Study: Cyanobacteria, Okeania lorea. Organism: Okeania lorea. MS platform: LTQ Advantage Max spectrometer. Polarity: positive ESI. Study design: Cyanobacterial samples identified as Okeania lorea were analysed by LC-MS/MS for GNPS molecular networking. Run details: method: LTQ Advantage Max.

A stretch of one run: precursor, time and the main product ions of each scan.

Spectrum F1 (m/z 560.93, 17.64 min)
551.5322 76
546.6068 20
538.6522 17
537.3639 5
532.0900 24
531.3566 7
511.8785 5
503.8773 12
487.1957 5
485.1422 7
463.0301 100
461.9759 93
461.3231 30
443.9250 16
433.8717 7
430.3387 5
429.6896 7
428.8974 13
420.8962 10
320.8938 5
261.9373 11
244.1823 49

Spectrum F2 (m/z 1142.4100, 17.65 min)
1124.3137 28
1123.3380 13
1114.2363 33
1112.9695 3
1108.4316 11
1107.7195 4
1098.3912 100
1097.6123 26
1096.3000 5
1080.2667 4
1079.2855 3
1070.4015 9
1064.4309 3
1054.2229 3
1052.2780 2
1043.3359 3
1034.2805 2
1010.3984 9
999.1971 4
966.0325 4
899.3451 3
897.1864 5

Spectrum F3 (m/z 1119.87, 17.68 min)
1101.0071 46
1100.3352 100
1089.9833 41
1076.6823 30
1074.9817 94
1073.8783 78
1056.5387 86
1022.9921 39
1019.5149 51
999.2114 30
986.3704 31
972.3247 43
940.9735 44
928.5958 36
927.6400 75
922.8639 51
904.3564 30
784.6559 31
783.0227 38
768.7258 29
675.3930 36
652.5668 35

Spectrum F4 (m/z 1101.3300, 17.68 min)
1082.1107 29
1073.1071 20
1072.0594 23
1067.1307 9
1057.4088 14
1056.2964 45
1055.4713 18
1027.2330 11
1000.8915 8
998.4728 8
968.5496 12
955.4908 44
954.3656 31
953.4791 16
871.1862 11
870.3082 13
869.2716 11
857.9255 14
856.9738 100
846.2734 11
826.9313 10
638.9730 10

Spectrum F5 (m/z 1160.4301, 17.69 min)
1142.2861 11
1141.3805 14
1140.7198 3
1132.3605 5
1131.3496 20
1116.4059 45
1115.4645 100
1114.6967 33
1113.1451 3
1098.3468 4
1097.1721 8
1087.6985 4
1086.8947 3
1028.3124 4
1027.1887 9
1014.6588 3
998.1637 4
983.1288 3
982.2487 4
938.2804 4
915.3307 3
780.1498 6

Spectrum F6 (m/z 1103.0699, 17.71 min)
1084.3344 31
1083.1659 4
1057.9471 13
1041.5928 4
997.5618 6
989.0482 8
961.2421 4
957.2996 6
956.6324 16
955.7161 59
954.9635 4
907.2058 5
896.1749 6
859.8842 6
859.1473 100
858.0817 9
787.1648 6
654.4874 4
641.0683 8
540.7615 5
461.8478 8
444.0116 7

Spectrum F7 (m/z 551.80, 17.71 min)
514.0365 3
495.1682 2
463.0393 4
461.7909 100
444.1763 10
443.3910 3
411.8970 5
321.0535 2
307.1282 2
244.0618 12
237.2326 3

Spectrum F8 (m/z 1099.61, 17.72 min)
1080.5741 19
1079.8182 7
1071.1990 20
1070.2474 41
1065.4064 8
1063.7444 6
1062.5537 7
1055.3939 35
1054.3893 100
1053.6099 24
1052.2311 6
1036.2557 8
1000.2174 6
999.3801 10
979.4799 5
978.0516 6
967.4618 6
966.0532 8
955.3331 11
953.4523 11
853.8849 9
752.8678 9

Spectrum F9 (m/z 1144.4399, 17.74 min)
1126.4292 10
1125.4208 26
1116.3840 13
1115.7672 12
1115.0354 17
1110.6180 4
1109.3262 13
1100.4586 62
1099.3932 100
1098.4801 10
1097.3083 4
1082.4414 4
1071.3416 7
1065.3125 4
1044.3083 4
1014.1570 34
1013.3947 8
1012.4879 6
1011.3058 8
899.2521 5
898.1655 4
853.0944 4

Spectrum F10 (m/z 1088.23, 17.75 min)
1070.7096 11
1058.7518 7
1053.3666 11
1044.8210 6
1009.6273 6
968.3252 7
967.1523 37
958.0265 9
940.5573 9
939.1542 100
931.4086 4
826.3405 16
822.4460 7
797.2583 5
796.3242 5
729.0510 9
684.3679 6
651.9866 6
649.4570 5
552.2041 5
536.3484 5
483.2976 6

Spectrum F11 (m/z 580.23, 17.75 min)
571.4611 7
570.7470 19
569.9213 4
565.7233 4
562.4357 4
561.5632 5
557.9192 100
557.0214 15
548.9880 12
548.2900 4
534.8625 3
523.4113 4
513.9573 3
507.5168 2
499.3225 3
449.3021 3
244.0538 6

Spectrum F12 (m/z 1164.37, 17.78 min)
1146.2720 10
1145.2285 13
1135.7115 6
1135.0889 8
1129.3790 3
1120.2584 16
1119.2889 36
1118.3969 12
1030.3918 3
1023.4630 100
1022.8037 21
1009.6228 51
1008.9603 22
991.4867 5
977.0498 9
949.3187 3
919.8064 3
919.0995 7
782.8805 4
662.2874 8
525.2011 5
521.1860 4

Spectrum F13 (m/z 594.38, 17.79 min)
578.0159 29
575.2755 18
572.3622 52
571.0134 28
558.2637 43
550.6686 100
549.1405 19
546.9781 18
545.6848 57
533.5217 19
532.1216 20
523.4912 27
516.8119 25
495.4594 22
493.3223 17
476.1569 39
467.4360 19
431.7533 24
387.4619 19
356.7818 34
328.1833 29
261.2208 34

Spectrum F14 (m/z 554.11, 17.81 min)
539.3925 6
535.1413 8
529.7759 5
525.4908 5
516.8066 3
504.1436 3
487.3297 4
486.2581 3
465.0212 11
463.8164 38
463.0099 56
462.0404 100
461.2436 5
448.0723 5
445.1275 9
444.0345 4
438.4118 5
422.7617 5
413.7145 4
412.2248 3
245.1459 9
244.1266 12

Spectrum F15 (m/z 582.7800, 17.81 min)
572.8701 55
567.6851 17
565.5887 14
559.8013 100
550.6630 10
537.3335 15
536.1616 10
525.8229 14
524.9514 22
508.4035 14
490.9752 14
483.8402 14
483.1021 11
456.3784 10
451.2581 18
391.9865 15
378.7947 16
358.6708 19
275.1035 10
261.1750 16
244.1133 32
236.7542 14

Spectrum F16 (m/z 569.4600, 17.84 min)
554.5518 6
512.0579 8
511.2178 2
502.5408 3
463.0501 5
461.9549 100
461.2484 15
444.0729 14
437.9328 6
434.1663 2
429.0163 13
378.9666 3
337.8672 7
324.1506 4
244.0794 23

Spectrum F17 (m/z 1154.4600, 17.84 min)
1135.8633 86
1134.6251 28
1132.4423 16
1121.7411 15
1110.4548 100
1109.1692 22
1082.7050 15
1022.4182 24
1013.1425 14
1012.1802 91
1011.0593 50
966.2606 28
964.8025 16
911.2434 30
910.2349 86
909.3737 17
893.0792 25
884.2322 17
746.8894 25
649.2170 15
463.3746 16
401.3622 25

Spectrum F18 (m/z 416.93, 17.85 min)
414.2883 10
401.2082 6
399.3852 7
398.2030 7
389.4773 8
385.8830 6
383.1516 100
371.0920 15
356.3076 27
314.2857 16
287.0816 25
284.2150 9
281.2979 57
246.8751 26
246.2554 6
222.2294 9
220.1649 13
202.0683 6
198.2253 6
178.2083 6
143.1196 9
134.0896 13

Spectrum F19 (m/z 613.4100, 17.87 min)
595.3007 4
594.6254 4
581.1636 2
569.1850 100
567.1339 31
553.1797 9
540.3446 21
539.1929 13
459.8085 2

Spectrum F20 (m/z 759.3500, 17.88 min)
729.7203 31
725.6748 36
723.2341 70
721.9054 34
715.5507 45
713.7142 23
687.5946 35
685.5631 41
681.4100 28
679.4576 23
671.9907 27
659.1674 33
646.6102 65
641.5283 24
624.2357 35
615.1665 24
604.3219 20
497.0291 80
478.5737 26
462.2251 30
316.1147 100
291.7563 45

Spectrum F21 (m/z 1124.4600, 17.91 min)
1106.2717 16
1096.3710 12
1080.4207 100
1079.7142 20
1078.3495 3
1062.3014 7
1052.3240 5
1025.3530 3
992.3335 9
991.5829 3
981.2566 6
963.1586 3
948.3314 3
937.3026 4
881.2529 4
879.4642 3
779.2268 6
753.1107 3
647.1257 3

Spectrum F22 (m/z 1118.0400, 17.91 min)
1098.1995 33
1089.4169 49
1069.0696 75
999.3843 22
998.3422 100
992.4760 14
985.8660 54
965.1747 14
939.6630 16
887.9878 13
872.7299 45
860.5100 23
856.8898 51
853.3606 79
786.7087 36
782.7744 29
727.9423 16
684.5582 56
629.7421 84
560.3177 32
538.5107 23
383.9948 40

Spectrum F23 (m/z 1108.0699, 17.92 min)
1090.2252 31
1089.0686 28
1080.4303 28
1079.1949 26
1064.5790 100
1063.9292 46
1060.9729 6
1046.0618 7
1024.5553 11
1023.9008 9
1007.2316 16
975.8651 12
974.7418 7
965.1102 8
964.1979 10
963.3801 6
947.4242 6
877.8026 6
864.1658 27
863.1613 26
862.2493 14
861.5131 7

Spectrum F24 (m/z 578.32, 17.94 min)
578.3179 11
569.8641 5
568.6885 24
564.2407 6
557.4708 5
556.2540 100
555.3600 43
549.7854 8
547.2838 13
534.7217 4
532.2458 6
522.3253 4
512.3935 14
507.4395 4
504.8776 5
479.1232 4
463.0080 5
461.9096 38
460.9338 5
443.6932 6
432.8707 5
387.1607 4

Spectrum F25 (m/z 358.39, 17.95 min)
356.0813 5
342.1745 4
339.7590 100
314.2207 42
312.1339 6
293.1340 18
257.8931 12
256.9464 6
218.2189 11
157.1945 5

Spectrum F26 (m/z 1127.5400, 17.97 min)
1109.3722 5
1108.3916 18
1107.7148 4
1099.4926 3
1098.3491 11
1083.5028 21
1082.5051 100
1081.7355 29
1080.3270 3
1065.3716 3
1064.5129 7
1063.7623 3
1054.4733 3
994.3561 9
993.3888 3
983.2456 5
965.3593 3
939.3591 3
882.3647 3
881.2942 3
781.2325 5
780.1796 3

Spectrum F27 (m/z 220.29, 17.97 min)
218.0961 12
217.0608 12
205.1077 100
203.1284 21
193.1510 5
191.1618 4
179.0772 3
178.1387 2
143.0503 3
141.9700 32
128.0363 10
115.0950 5

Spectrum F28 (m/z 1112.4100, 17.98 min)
1094.9202 2
1093.8684 3
1093.1876 11
1083.2460 11
1068.4272 9
1067.3856 100
1066.5073 15
1065.4963 3
1049.4052 6
1039.0946 4
1023.3604 2
1012.1447 5
991.4187 4
979.5314 6
978.7643 3
968.1117 4
966.3503 2
949.8776 2
923.6940 2
896.6318 2
866.7766 2
779.7369 3

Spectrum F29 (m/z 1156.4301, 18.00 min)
1138.4607 14
1137.3969 2
1128.4260 9
1127.6838 3
1112.2428 100
1111.3335 5
1110.1176 3
1094.3717 6
1093.6957 3
1084.1058 4
1024.4177 9
1023.5311 3
1011.0699 3
995.1276 3
980.2161 3
979.0879 4
935.3723 4
913.1404 6
911.2281 6
777.1652 10
749.0875 3
644.8907 3

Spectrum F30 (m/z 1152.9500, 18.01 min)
1133.3417 11
1124.4462 9
1121.2812 4
1109.8270 7
1107.0419 2
1011.7838 10
1011.0289 31
1010.2336 100
1009.0260 7
996.5986 3
993.8149 3
991.3240 3
965.5747 5
950.1221 4
909.0287 6
908.2820 3
906.4193 7
650.2488 3
649.3569 8
640.6300 7
579.4886 2
507.4891 5

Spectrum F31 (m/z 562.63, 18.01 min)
553.5015 29
552.5964 23
547.4724 34
543.7689 6
540.7549 100
539.9708 45
538.9478 4
531.8366 22
530.8868 10
526.5278 4
518.9771 4
490.3904 4
482.3707 5
464.9542 5
464.0323 11
463.3539 9
448.1394 6
447.4203 8
428.8754 4
421.6941 5
403.4861 4
244.1623 14

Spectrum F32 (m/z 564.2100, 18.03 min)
554.9830 4
554.2418 28
549.0751 2
546.5352 3
545.4159 7
541.8749 100
541.1550 66
532.7719 7
532.1586 13
527.9778 3
519.2482 3
506.8308 3
499.9760 4
499.0338 2
491.8493 4
491.2267 3
490.4835 5
487.9464 4
472.4198 2
468.9561 3
464.1912 8
414.1746 3

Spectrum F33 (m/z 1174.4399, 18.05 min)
1156.2437 100
1155.1412 11
1146.4403 6
1145.7733 7
1141.5339 13
1130.5292 14
1129.4366 60
1128.6705 21
1127.5439 5
1116.3428 5
1098.3789 8
1043.9380 5
1028.7716 7
1027.7224 8
1026.5980 8
1022.9055 6
986.3027 6
942.7052 7
794.3031 5
787.2170 5
511.0306 7
501.1142 6

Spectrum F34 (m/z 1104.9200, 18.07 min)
1086.3240 3
1085.5168 9
991.2791 2
990.2390 2
861.1884 100
860.2056 55
859.2766 19
858.2695 2
843.4279 4
842.4369 3
643.1481 5
642.0660 6
640.9712 2
462.9782 5
461.9729 5
445.0568 4
444.0790 8

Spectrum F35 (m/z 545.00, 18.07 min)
542.9652 7
535.6345 44
530.4911 39
516.7891 8
500.2419 12
494.1238 17
487.7633 10
477.1908 11
472.9790 8
461.9039 100
461.2536 42
448.8109 11
447.8777 66
446.8878 10
443.8486 8
423.3184 7
419.6667 20
410.7705 14
404.9734 7
359.9638 12
316.2364 7
244.0432 12

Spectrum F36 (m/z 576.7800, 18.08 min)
566.8599 8
561.9031 2
555.2522 5
554.5155 10
545.2150 3
520.1487 3
515.3557 3
512.0422 12
511.1147 100
504.0580 4
497.4394 13
496.6042 6
489.5152 4
477.1525 3
462.9396 2
462.0040 7
430.6787 9
421.2184 2
368.6878 5
346.0697 2
341.0231 4
315.0211 2

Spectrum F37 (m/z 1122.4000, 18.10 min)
1104.2596 13
1094.1613 10
1078.4213 100
1077.4540 11
1060.2159 6
1050.3610 3
1023.3270 4
1022.3973 3
990.1940 12
979.2247 4
977.5686 2
961.1473 3
946.4084 3
935.1554 4
903.9500 2
879.2513 4
878.3728 2
877.3262 5
777.1299 10
749.1178 2

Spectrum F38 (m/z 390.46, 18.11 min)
374.6898 18
374.0772 8
373.3687 6
372.2401 100
354.6535 10
334.2232 12
317.7829 23
310.0454 6
306.0295 6
297.8334 6
269.2499 4
260.0492 7
258.7231 3
238.1756 23
209.9388 12
179.7815 6

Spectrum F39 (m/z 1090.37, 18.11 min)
1072.6130 11
1071.1644 69
1062.4911 12
1061.3889 100
1060.6422 57
1046.4100 18
1045.3695 35
956.0057 18
954.9894 14
943.7191 20
860.1504 54
858.9132 17
845.6237 20
844.3657 13
787.5026 17
763.7914 11
761.7682 36
741.4618 16
725.1339 13
642.7825 18
641.8417 46
515.9131 11

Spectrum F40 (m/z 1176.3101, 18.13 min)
1158.2662 11
1157.2780 100
1156.5579 7
1148.6113 6
1147.3062 4
1132.2472 18
1131.3892 8
1130.7672 8
1113.4313 5
1104.0281 2
1042.0758 2

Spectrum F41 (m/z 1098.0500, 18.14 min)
1079.3707 38
1078.2472 22
1069.2692 24
1063.2134 15
1055.2255 27
1054.0758 32
1053.3165 100
1052.3107 30
1049.9097 14
1026.0002 22
998.4266 16
981.7612 18
980.9120 49
951.8362 21
896.7776 39
895.7999 17
818.9635 18
811.3359 15
737.1252 16
726.2271 20
610.9821 16
609.7946 16

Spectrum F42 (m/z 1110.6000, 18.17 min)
1092.3647 16
1091.5127 4
1082.3184 25
1081.4410 3
1066.4265 100
1065.6772 36
1064.1294 3
1048.3475 8
1038.3801 6
1011.1344 4
990.3171 8
978.3649 3
967.2601 5
966.6106 2
949.2788 3
923.1835 5
881.2552 3
765.1071 3

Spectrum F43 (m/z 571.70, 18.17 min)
563.0463 11
561.9128 44
557.3356 3
553.5085 3
549.1184 100
548.2620 7
540.6735 5
539.7328 7
536.1242 3
535.0034 4
522.2625 3
507.1953 6
499.5638 3
498.8897 3
484.7610 2
469.7942 3
457.9165 4
448.0476 3
433.7016 2
245.1973 2
244.0810 3
184.1540 2

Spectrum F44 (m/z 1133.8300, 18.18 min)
1114.4329 10
1113.8290 8
1104.9781 5
1104.2128 13
1090.2533 7
1089.4634 8
1088.3102 100
1085.8378 16
1040.3317 14
1037.0758 12
1006.8921 7
1001.0095 17
946.3750 6
942.2698 11
930.2708 7
897.2843 6
827.3346 5
789.9403 5
767.1123 6
739.9855 7
642.1619 5
573.0031 6

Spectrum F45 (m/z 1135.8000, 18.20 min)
1116.3831 32
1092.9991 28
1092.3389 23
1089.8710 21
1074.3944 24
1046.7855 14
995.7747 18
983.8953 21
974.9752 28
906.5046 19
901.7014 19
890.8795 100
888.0121 19
769.2678 37
692.6093 15
680.2952 16
644.8354 16
621.9377 21
513.5132 14
444.0081 14
443.3017 30
340.2993 36

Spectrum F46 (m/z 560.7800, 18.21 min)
551.4862 42
550.6499 11
546.4471 13
541.9205 6
537.4265 4
532.1719 17
530.5933 5
511.9236 6
503.4975 7
500.0811 5
493.9683 6
487.9552 4
463.0055 59
461.9824 100
460.8427 12
458.0943 4
445.0442 5
444.1112 24
429.0363 6
427.9186 4
420.9370 6
243.9699 34

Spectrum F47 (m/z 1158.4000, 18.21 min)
1140.2634 16
1130.3326 11
1129.6932 3
1123.0612 3
1114.2675 100
1113.3365 19
1112.3801 7
1096.2454 9
1086.3141 3
1026.1488 9
1024.8949 3
1011.4393 3
981.6101 6
940.2985 2
936.9938 2
915.2767 4
913.2670 4
779.2900 6

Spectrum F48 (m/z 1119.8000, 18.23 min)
1102.2955 17
1100.4559 6
1092.4071 8
1084.4075 6
1076.3091 100
1075.6610 23
1073.8320 8
1058.1223 13
1021.0288 7
1001.0204 4
993.4677 10
988.2830 7
987.6738 6
959.0063 4
902.2891 6
877.2504 7
875.6727 4
874.9529 17
833.7185 4
784.4150 4
781.3018 5
750.2201 4

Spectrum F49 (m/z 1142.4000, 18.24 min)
1124.3961 25
1123.4694 58
1122.8099 16
1114.2592 32
1113.1217 11
1108.5186 6
1107.7727 3
1106.4066 2
1105.1821 4
1098.0969 100
1096.4551 5
1095.4523 3
1080.4742 5
1079.3186 8
1078.4312 2
1070.4833 6
1064.4192 2
1039.6653 2
1010.2452 6
1009.1226 3
897.2391 3

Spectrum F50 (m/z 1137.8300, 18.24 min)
1120.4977 12
1119.5553 4
1118.2776 8
1110.5481 8
1109.4648 5
1094.2864 100
1093.0486 13
1092.1056 20
1076.3059 7
1065.8284 7
1010.8274 3
1006.2092 8
1004.8872 4
995.3435 7
994.3622 4
951.2441 3
949.4050 7
893.8285 10
892.9644 14
793.1776 10
791.2469 4
635.6865 4

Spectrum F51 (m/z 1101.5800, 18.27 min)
1084.4677 17
1083.7227 19
1082.4203 49
1073.9227 28
1073.2369 45
1072.3387 33
1066.6384 20
1058.3751 23
1057.5989 17
1056.2689 42
1001.2350 21
987.2266 23
980.1962 38
963.7435 18
955.7762 100
954.9508 55
940.3364 29
926.2976 15
857.2189 17
853.2650 16
834.7307 18
765.0782 21

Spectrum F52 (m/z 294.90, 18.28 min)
277.0757 4
221.1648 7
163.8393 12
158.8156 100
154.0656 6
150.9019 3
144.0596 7
127.1211 3
109.0690 3

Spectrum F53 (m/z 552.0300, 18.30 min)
537.5026 5
494.8513 3
462.9129 5
461.9182 100
461.1061 15
444.1283 9
443.2239 2
411.6574 7
320.9717 6
307.0319 2
261.8418 2
244.0494 19

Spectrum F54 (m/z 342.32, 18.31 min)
324.1274 21
306.1758 100
288.2784 26
259.9178 5
258.1928 4
257.2041 4
232.0591 9
223.8345 3
198.0857 3
190.1052 5
185.1505 6
157.9540 79
149.1062 51
140.0779 84
121.0409 8
112.0599 8
109.0515 2

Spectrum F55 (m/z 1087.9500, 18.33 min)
1068.9343 9
1060.2612 100
1059.3130 39
1058.2699 8
1043.9652 26
1041.8900 20
1025.3591 12
1009.7644 8
989.4281 12
983.6171 17
958.1349 9
955.1547 12
942.7604 13
941.4813 25
894.3767 11
858.9786 17
858.0682 24
857.1658 7
714.9107 13
641.0695 31
639.8022 17
547.1506 8

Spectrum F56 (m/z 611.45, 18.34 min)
593.0132 3
579.0939 5
567.2930 100
566.6840 12
565.2935 24
564.6381 4
551.2252 9
538.2086 28
537.2561 28
494.2304 3
493.1841 2

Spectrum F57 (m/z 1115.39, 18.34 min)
1097.3524 8
1096.2738 15
1087.3634 11
1086.1158 20
1071.6497 19
1070.4309 100
1069.6627 22
1068.6844 6
1052.0076 9
1041.7190 6
1014.7028 9
997.8545 5
995.0132 4
993.8005 4
985.2311 12
981.7196 6
971.6541 4
968.7173 4
871.1685 8
870.4310 5
869.3000 5
853.0570 4

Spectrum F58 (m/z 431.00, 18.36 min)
416.2350 68
415.2921 88
414.3626 43
413.4111 25
412.2433 14
405.1036 12
403.1890 28
402.2245 68
401.1309 26
390.1812 9
388.9042 17
386.9540 37
370.3918 10
362.6702 11
335.1564 18
311.3087 100
305.1827 12
286.1619 52
233.0177 20
215.1257 12
198.2063 11
177.0520 13

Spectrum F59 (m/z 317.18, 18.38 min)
315.3026 97
313.9533 96
302.8028 37
301.2151 33
297.9963 100
290.9735 49
289.2625 53
278.0341 26
271.1263 26
270.1865 75
259.3231 60
257.8105 44
175.0553 31
133.1703 63
106.0167 51

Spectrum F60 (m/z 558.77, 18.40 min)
544.2252 3
541.0416 2
539.9648 2
535.7989 3
515.2275 2
501.4668 2
476.2530 7
475.4863 6
461.9657 100
461.2979 24
444.2339 13
419.0479 8
418.4237 2
378.4390 3
327.7770 4
314.0283 4
244.1902 10
